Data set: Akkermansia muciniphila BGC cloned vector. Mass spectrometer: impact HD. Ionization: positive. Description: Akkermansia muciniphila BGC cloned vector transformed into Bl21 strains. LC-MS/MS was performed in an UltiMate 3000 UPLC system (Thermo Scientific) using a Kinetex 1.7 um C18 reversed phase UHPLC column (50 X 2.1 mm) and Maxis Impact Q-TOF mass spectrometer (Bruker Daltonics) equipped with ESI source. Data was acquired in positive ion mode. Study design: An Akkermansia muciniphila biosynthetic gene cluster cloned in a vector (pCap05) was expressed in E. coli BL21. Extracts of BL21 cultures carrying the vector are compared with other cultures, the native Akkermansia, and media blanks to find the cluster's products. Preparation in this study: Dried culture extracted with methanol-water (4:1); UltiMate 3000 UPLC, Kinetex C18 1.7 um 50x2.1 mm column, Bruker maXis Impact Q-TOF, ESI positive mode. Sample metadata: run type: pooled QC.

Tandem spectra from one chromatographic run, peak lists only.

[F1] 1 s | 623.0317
BEGIN PEAKS
623.031 [100]
558.016 [28]
541.010 [10]
540.006 [80]
477.988 [28]
475.993 [18]
457.984 [6]
455.987 [15]
415.973 [12]
413.977 [13]
395.966 [4]
393.970 [18]
351.960 [7]
331.953 [9]
329.957 [4]
289.944 [6]
287.946 [4]
END PEAKS

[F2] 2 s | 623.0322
BEGIN PEAKS
623.032 [100]
558.017 [27]
541.008 [11]
540.006 [78]
478.989 [4]
477.989 [30]
475.994 [19]
457.981 [5]
455.988 [16]
415.972 [12]
413.977 [12]
393.970 [16]
373.967 [4]
353.954 [3]
351.960 [6]
331.954 [10]
289.943 [5]
287.947 [4]
END PEAKS

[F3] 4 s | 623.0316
BEGIN PEAKS
623.032 [100]
558.016 [27]
541.008 [9]
540.006 [84]
478.986 [4]
477.989 [32]
475.993 [17]
457.982 [4]
455.987 [15]
415.972 [11]
413.976 [12]
393.970 [17]
351.960 [8]
331.953 [9]
290.927 [4]
289.943 [6]
287.948 [4]
END PEAKS

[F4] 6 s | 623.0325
BEGIN PEAKS
623.032 [100]
558.016 [27]
541.010 [10]
540.005 [84]
478.983 [4]
477.989 [30]
475.994 [19]
457.985 [5]
455.987 [14]
415.973 [11]
413.977 [11]
395.967 [4]
393.970 [19]
391.976 [4]
353.956 [4]
351.961 [6]
331.953 [11]
329.958 [4]
289.945 [4]
287.949 [4]
END PEAKS

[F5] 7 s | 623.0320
BEGIN PEAKS
623.032 [100]
558.017 [28]
541.009 [10]
540.006 [81]
478.992 [5]
477.989 [31]
475.994 [18]
457.984 [6]
455.988 [16]
415.973 [11]
413.976 [12]
395.965 [4]
393.971 [17]
373.966 [4]
353.958 [4]
351.960 [6]
331.955 [9]
289.943 [5]
END PEAKS

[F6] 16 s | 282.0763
BEGIN PEAKS
282.077 [14]
239.091 [16]
238.086 [100]
211.095 [5]
211.059 [5]
210.094 [17]
210.054 [35]
183.062 [5]
182.060 [35]
END PEAKS

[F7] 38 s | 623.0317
BEGIN PEAKS
623.032 [100]
558.016 [27]
541.008 [10]
540.006 [90]
478.991 [4]
477.989 [31]
475.994 [17]
457.986 [6]
455.987 [15]
415.973 [10]
413.978 [11]
393.971 [18]
351.960 [7]
331.954 [11]
289.943 [5]
287.945 [5]
END PEAKS

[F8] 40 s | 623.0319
BEGIN PEAKS
623.032 [100]
558.015 [27]
541.007 [10]
540.007 [88]
477.989 [29]
475.994 [18]
457.982 [5]
455.987 [15]
415.972 [13]
413.977 [12]
393.970 [19]
353.955 [4]
351.960 [7]
331.954 [7]
329.959 [4]
289.944 [5]
END PEAKS

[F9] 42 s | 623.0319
BEGIN PEAKS
623.032 [100]
558.016 [28]
541.007 [8]
540.006 [83]
478.988 [5]
477.988 [36]
475.994 [20]
457.985 [4]
455.987 [14]
415.973 [11]
413.977 [10]
395.966 [4]
393.971 [15]
351.960 [6]
331.954 [8]
289.944 [5]
END PEAKS

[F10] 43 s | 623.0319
BEGIN PEAKS
623.032 [100]
558.017 [29]
541.008 [9]
540.006 [80]
477.990 [32]
475.994 [20]
457.983 [5]
455.988 [16]
415.972 [11]
413.975 [9]
393.970 [20]
353.957 [4]
351.960 [6]
333.948 [4]
331.954 [9]
289.943 [6]
END PEAKS

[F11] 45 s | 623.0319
BEGIN PEAKS
623.032 [100]
559.018 [4]
558.017 [28]
541.010 [11]
540.006 [79]
478.990 [4]
477.989 [32]
475.993 [16]
457.983 [5]
455.988 [14]
415.972 [11]
413.976 [10]
393.971 [15]
373.965 [4]
353.956 [4]
351.960 [6]
331.954 [8]
329.959 [4]
290.929 [3]
289.944 [5]
END PEAKS

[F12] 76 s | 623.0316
BEGIN PEAKS
623.031 [100]
558.016 [28]
541.008 [10]
540.006 [84]
477.989 [34]
475.992 [18]
457.983 [5]
455.987 [17]
415.972 [13]
413.976 [13]
393.971 [16]
351.960 [8]
331.953 [9]
329.959 [4]
289.943 [6]
END PEAKS

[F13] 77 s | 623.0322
BEGIN PEAKS
623.032 [100]
558.017 [29]
541.010 [9]
540.006 [82]
478.989 [4]
477.990 [31]
475.991 [16]
457.986 [5]
455.987 [15]
415.971 [13]
413.977 [12]
395.965 [4]
393.970 [17]
353.953 [5]
351.959 [7]
331.954 [9]
289.942 [5]
END PEAKS

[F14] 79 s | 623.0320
BEGIN PEAKS
623.032 [100]
559.017 [4]
558.016 [28]
541.008 [11]
540.005 [82]
477.989 [32]
475.994 [21]
457.982 [5]
455.986 [15]
415.972 [14]
413.977 [12]
393.972 [17]
353.954 [5]
351.960 [7]
331.954 [9]
289.943 [5]
END PEAKS

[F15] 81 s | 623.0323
BEGIN PEAKS
623.032 [100]
558.017 [27]
541.008 [10]
540.006 [92]
478.991 [6]
477.990 [30]
475.993 [16]
457.984 [5]
455.986 [15]
415.972 [12]
413.977 [12]
395.967 [4]
393.971 [21]
373.964 [4]
353.954 [5]
351.962 [6]
331.953 [9]
291.938 [4]
290.929 [4]
289.945 [4]
287.947 [4]
END PEAKS

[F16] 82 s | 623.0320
BEGIN PEAKS
623.032 [100]
558.017 [29]
541.008 [9]
540.006 [79]
477.990 [30]
475.993 [19]
457.982 [6]
455.987 [17]
415.972 [13]
413.978 [11]
393.971 [17]
373.965 [5]
353.955 [5]
351.960 [7]
331.954 [10]
289.943 [5]
END PEAKS

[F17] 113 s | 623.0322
BEGIN PEAKS
623.032 [100]
558.017 [25]
541.009 [10]
540.006 [82]
478.986 [4]
477.989 [32]
475.994 [19]
457.986 [4]
455.985 [17]
415.973 [10]
413.977 [13]
393.971 [15]
373.965 [4]
353.956 [4]
351.959 [7]
331.954 [8]
291.939 [4]
289.943 [5]
287.948 [4]
125.992 [4]
END PEAKS

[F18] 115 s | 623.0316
BEGIN PEAKS
623.031 [100]
558.017 [30]
541.007 [10]
540.005 [91]
477.989 [34]
475.992 [15]
457.985 [4]
455.987 [16]
415.972 [13]
413.978 [13]
393.971 [18]
351.961 [7]
331.955 [10]
289.943 [6]
287.946 [4]
END PEAKS

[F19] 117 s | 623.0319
BEGIN PEAKS
623.032 [100]
559.018 [4]
558.017 [27]
541.009 [14]
540.005 [87]
478.988 [4]
477.989 [31]
475.993 [22]
457.983 [6]
455.988 [16]
415.972 [11]
413.976 [12]
393.971 [19]
353.955 [4]
351.959 [7]
331.953 [10]
289.942 [6]
287.948 [4]
125.992 [5]
END PEAKS

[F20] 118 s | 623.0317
BEGIN PEAKS
623.032 [100]
558.017 [30]
541.009 [10]
540.005 [83]
478.988 [5]
477.989 [28]
475.993 [17]
457.982 [5]
455.986 [15]
415.972 [11]
413.976 [12]
395.967 [4]
393.970 [19]
353.956 [5]
351.960 [7]
331.954 [8]
290.926 [4]
289.943 [5]
END PEAKS

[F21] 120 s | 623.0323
BEGIN PEAKS
623.032 [100]
558.016 [27]
541.009 [10]
540.006 [82]
478.988 [4]
477.989 [29]
475.995 [18]
457.986 [5]
455.988 [14]
415.972 [10]
413.976 [11]
393.971 [18]
353.955 [4]
351.961 [7]
331.952 [9]
289.943 [5]
247.934 [4]
END PEAKS

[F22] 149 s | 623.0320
BEGIN PEAKS
623.033 [100]
559.021 [4]
558.015 [28]
541.007 [8]
540.006 [79]
478.984 [4]
477.989 [32]
475.993 [17]
457.985 [5]
455.987 [15]
415.973 [12]
413.978 [13]
395.966 [4]
393.971 [14]
353.956 [4]
351.960 [7]
333.949 [4]
331.955 [9]
290.928 [4]
289.945 [4]
269.937 [4]
END PEAKS

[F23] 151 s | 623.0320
BEGIN PEAKS
623.031 [100]
558.016 [27]
541.009 [9]
540.006 [81]
477.989 [33]
475.994 [15]
457.982 [4]
455.987 [15]
415.973 [11]
413.977 [10]
393.970 [17]
353.955 [4]
351.959 [6]
331.953 [8]
289.941 [4]
END PEAKS

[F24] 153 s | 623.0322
BEGIN PEAKS
623.032 [100]
558.016 [25]
541.009 [10]
540.006 [78]
478.991 [4]
477.989 [28]
475.994 [18]
457.981 [4]
455.988 [15]
415.972 [11]
413.976 [12]
395.966 [4]
393.971 [17]
353.954 [4]
351.960 [5]
331.953 [8]
289.942 [4]
END PEAKS

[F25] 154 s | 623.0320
BEGIN PEAKS
623.033 [100]
558.016 [27]
541.008 [8]
540.006 [77]
478.990 [4]
477.990 [32]
475.993 [15]
457.983 [6]
455.987 [15]
415.972 [10]
413.976 [12]
393.971 [18]
353.956 [4]
351.959 [6]
331.955 [8]
289.942 [5]
END PEAKS

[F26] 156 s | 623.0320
BEGIN PEAKS
623.031 [100]
558.016 [24]
541.005 [8]
540.005 [80]
477.989 [26]
475.994 [14]
457.984 [4]
455.988 [16]
415.972 [8]
413.976 [11]
393.971 [18]
353.954 [4]
351.960 [6]
331.954 [9]
291.939 [4]
END PEAKS

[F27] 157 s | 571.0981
BEGIN PEAKS
303.071 [5]
302.075 [16]
301.073 [100]
295.116 [15]
293.013 [16]
END PEAKS

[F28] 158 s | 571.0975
BEGIN PEAKS
303.070 [5]
302.077 [15]
301.073 [100]
295.116 [10]
293.014 [13]
END PEAKS

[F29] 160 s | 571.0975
BEGIN PEAKS
303.071 [6]
302.076 [16]
301.073 [100]
295.115 [7]
293.014 [15]
END PEAKS

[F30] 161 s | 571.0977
BEGIN PEAKS
303.072 [5]
302.076 [14]
301.074 [100]
295.115 [6]
293.015 [17]
279.091 [3]
156.011 [4]
END PEAKS

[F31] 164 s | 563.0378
BEGIN PEAKS
363.006 [7]
311.026 [7]
302.075 [13]
301.074 [32]
297.132 [8]
296.121 [8]
295.115 [88]
295.009 [7]
294.016 [11]
293.014 [100]
291.120 [6]
287.145 [12]
285.130 [11]
283.150 [7]
283.117 [44]
279.094 [10]
271.031 [14]
210.081 [6]
209.077 [14]
181.084 [8]
156.013 [16]
123.039 [6]
END PEAKS

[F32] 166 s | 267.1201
BEGIN PEAKS
238.086 [5]
156.011 [60]
116.029 [19]
110.059 [15]
108.045 [100]
92.051 [76]
65.036 [5]
END PEAKS

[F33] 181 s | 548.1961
BEGIN PEAKS
548.197 [100]
518.180 [5]
517.170 [18]
516.168 [46]
474.158 [4]
394.193 [6]
393.192 [23]
362.166 [5]
361.167 [8]
333.171 [9]
319.155 [6]
271.114 [11]
270.113 [41]
267.118 [4]
240.096 [5]
239.090 [14]
238.085 [90]
212.107 [4]
210.089 [8]
199.099 [5]
197.078 [5]
156.011 [20]
END PEAKS

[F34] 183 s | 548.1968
BEGIN PEAKS
548.196 [30]
516.169 [6]
272.121 [3]
271.116 [17]
270.113 [100]
239.088 [6]
238.087 [46]
END PEAKS

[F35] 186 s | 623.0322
BEGIN PEAKS
623.032 [100]
559.020 [4]
558.016 [23]
541.010 [10]
540.006 [76]
477.989 [28]
475.993 [15]
457.983 [4]
455.987 [14]
415.972 [11]
413.977 [9]
393.971 [17]
351.961 [7]
333.951 [4]
331.955 [8]
289.944 [4]
END PEAKS

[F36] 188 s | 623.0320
BEGIN PEAKS
623.031 [100]
558.016 [27]
541.010 [11]
540.006 [87]
477.989 [30]
475.994 [18]
457.984 [5]
455.988 [17]
415.972 [12]
413.976 [12]
393.969 [17]
373.965 [4]
353.955 [4]
351.960 [8]
331.955 [9]
291.937 [4]
289.944 [6]
269.936 [4]
END PEAKS

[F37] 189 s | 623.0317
BEGIN PEAKS
623.032 [100]
559.019 [4]
558.016 [28]
541.008 [9]
540.006 [86]
477.989 [32]
475.993 [17]
457.984 [6]
455.989 [17]
415.972 [12]
413.978 [11]
393.971 [18]
353.956 [5]
351.959 [9]
331.954 [9]
329.957 [4]
289.944 [5]
END PEAKS

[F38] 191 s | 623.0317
BEGIN PEAKS
623.032 [100]
558.016 [27]
541.008 [9]
540.005 [85]
478.988 [4]
477.989 [34]
475.994 [14]
457.983 [5]
455.987 [16]
415.974 [12]
413.976 [11]
393.971 [17]
353.956 [4]
351.961 [8]
331.955 [7]
289.944 [5]
END PEAKS

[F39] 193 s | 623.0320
BEGIN PEAKS
623.032 [100]
558.016 [28]
541.007 [9]
540.006 [84]
477.990 [30]
475.994 [18]
457.984 [5]
455.988 [17]
415.972 [12]
413.975 [9]
393.971 [17]
353.953 [5]
351.961 [7]
331.954 [8]
290.929 [4]
289.944 [4]
END PEAKS

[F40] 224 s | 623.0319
BEGIN PEAKS
623.032 [100]
558.016 [26]
541.009 [10]
540.006 [88]
477.988 [30]
475.991 [16]
457.983 [5]
455.988 [13]
415.972 [10]
413.977 [9]
393.971 [17]
353.956 [4]
351.959 [6]
331.954 [9]
289.943 [5]
278.191 [6]
END PEAKS

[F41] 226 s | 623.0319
BEGIN PEAKS
623.031 [100]
558.015 [29]
541.008 [12]
540.005 [84]
478.987 [4]
477.990 [29]
475.993 [18]
457.983 [5]
455.988 [14]
415.974 [10]
413.976 [11]
393.970 [18]
353.955 [4]
351.958 [7]
331.954 [8]
289.942 [5]
280.196 [4]
279.193 [15]
278.190 [22]
END PEAKS

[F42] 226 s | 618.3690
BEGIN PEAKS
558.017 [7]
540.006 [22]
477.990 [9]
475.992 [5]
455.988 [4]
415.972 [3]
393.971 [5]
279.195 [22]
278.191 [100]
234.136 [4]
233.132 [14]
END PEAKS

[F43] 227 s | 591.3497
BEGIN PEAKS
279.194 [21]
278.190 [100]
234.137 [3]
233.132 [16]
END PEAKS

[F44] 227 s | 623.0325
BEGIN PEAKS
623.032 [100]
558.016 [25]
541.009 [10]
540.006 [83]
477.989 [27]
475.994 [19]
457.981 [5]
455.986 [17]
415.971 [10]
413.977 [11]
393.971 [17]
353.956 [4]
351.958 [8]
331.954 [9]
289.944 [4]
279.193 [7]
278.190 [12]
END PEAKS

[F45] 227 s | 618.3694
BEGIN PEAKS
558.018 [17]
540.005 [56]
477.989 [21]
475.993 [11]
455.987 [12]
415.973 [7]
413.977 [9]
393.970 [10]
351.957 [4]
331.951 [5]
279.194 [21]
278.190 [100]
233.133 [10]
117.070 [3]
END PEAKS

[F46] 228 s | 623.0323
BEGIN PEAKS
623.033 [100]
558.017 [25]
541.010 [10]
540.006 [80]
477.990 [30]
475.993 [16]
457.983 [4]
455.988 [13]
415.974 [10]
413.976 [12]
393.971 [17]
353.958 [4]
351.960 [5]
331.952 [9]
289.943 [5]
278.191 [7]
END PEAKS

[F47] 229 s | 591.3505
BEGIN PEAKS
279.195 [25]
278.191 [100]
234.135 [3]
233.132 [13]
END PEAKS

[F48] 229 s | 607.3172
BEGIN PEAKS
280.196 [4]
279.194 [27]
278.190 [100]
234.138 [3]
233.132 [19]
END PEAKS

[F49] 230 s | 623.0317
BEGIN PEAKS
623.032 [100]
558.016 [27]
541.006 [10]
540.006 [76]
478.988 [4]
477.989 [28]
475.993 [19]
457.981 [4]
455.986 [14]
415.973 [11]
413.978 [9]
393.970 [15]
351.961 [6]
331.953 [6]
290.925 [4]
289.943 [4]
278.192 [5]
269.937 [4]
END PEAKS

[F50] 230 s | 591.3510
BEGIN PEAKS
279.196 [18]
278.191 [100]
234.136 [3]
233.135 [14]
END PEAKS

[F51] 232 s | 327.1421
BEGIN PEAKS
302.100 [10]
301.090 [16]
300.086 [77]
298.072 [5]
284.092 [56]
283.081 [12]
282.076 [100]
280.059 [4]
254.083 [7]
226.086 [4]
198.090 [15]
183.065 [4]
156.076 [5]
106.066 [4]
END PEAKS

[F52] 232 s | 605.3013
BEGIN PEAKS
279.195 [24]
278.191 [100]
233.131 [16]
END PEAKS

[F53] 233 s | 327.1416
BEGIN PEAKS
302.100 [5]
301.090 [18]
300.087 [91]
284.090 [11]
283.081 [9]
282.077 [100]
254.085 [5]
198.091 [8]
END PEAKS

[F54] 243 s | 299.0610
BEGIN PEAKS
299.061 [100]
285.027 [7]
284.029 [8]
283.031 [50]
282.054 [6]
281.051 [16]
274.071 [7]
268.993 [6]
267.998 [7]
266.998 [16]
265.021 [6]
256.059 [10]
248.992 [3]
225.043 [5]
121.105 [3]
91.058 [3]
END PEAKS

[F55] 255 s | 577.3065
BEGIN PEAKS
322.106 [13]
279.194 [24]
278.191 [100]
233.133 [17]
END PEAKS

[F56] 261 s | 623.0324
BEGIN PEAKS
623.032 [100]
558.015 [28]
541.009 [8]
540.005 [83]
477.988 [30]
475.992 [15]
457.983 [4]
455.987 [13]
415.971 [10]
413.976 [10]
393.971 [17]
373.966 [4]
351.961 [6]
331.953 [7]
323.108 [5]
322.105 [24]
290.926 [4]
289.943 [4]
END PEAKS

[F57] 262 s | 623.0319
BEGIN PEAKS
623.031 [100]
558.015 [26]
541.007 [9]
540.006 [86]
477.989 [32]
475.993 [19]
457.983 [5]
455.988 [15]
415.972 [10]
413.977 [11]
393.971 [17]
373.964 [4]
353.955 [5]
351.961 [5]
331.953 [9]
322.105 [13]
269.939 [4]
END PEAKS

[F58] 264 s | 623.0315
BEGIN PEAKS
623.032 [100]
558.017 [23]
541.007 [8]
540.006 [76]
478.989 [4]
477.988 [25]
475.993 [15]
457.984 [5]
455.987 [13]
415.971 [10]
413.977 [9]
393.971 [16]
351.962 [5]
331.954 [7]
322.106 [5]
289.943 [4]
END PEAKS

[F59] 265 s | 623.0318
BEGIN PEAKS
623.032 [100]
558.018 [26]
541.009 [9]
540.006 [86]
478.989 [5]
477.988 [31]
475.994 [15]
457.982 [5]
455.987 [16]
415.972 [11]
413.976 [11]
393.970 [16]
353.953 [4]
351.959 [8]
331.954 [8]
322.105 [6]
289.944 [5]
END PEAKS

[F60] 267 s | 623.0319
BEGIN PEAKS
623.033 [100]
558.017 [27]
541.010 [11]
540.005 [84]
478.986 [4]
477.990 [31]
475.993 [17]
457.983 [6]
455.987 [15]
415.973 [12]
413.976 [13]
393.971 [17]
353.956 [4]
351.959 [5]
331.955 [9]
289.943 [5]
END PEAKS
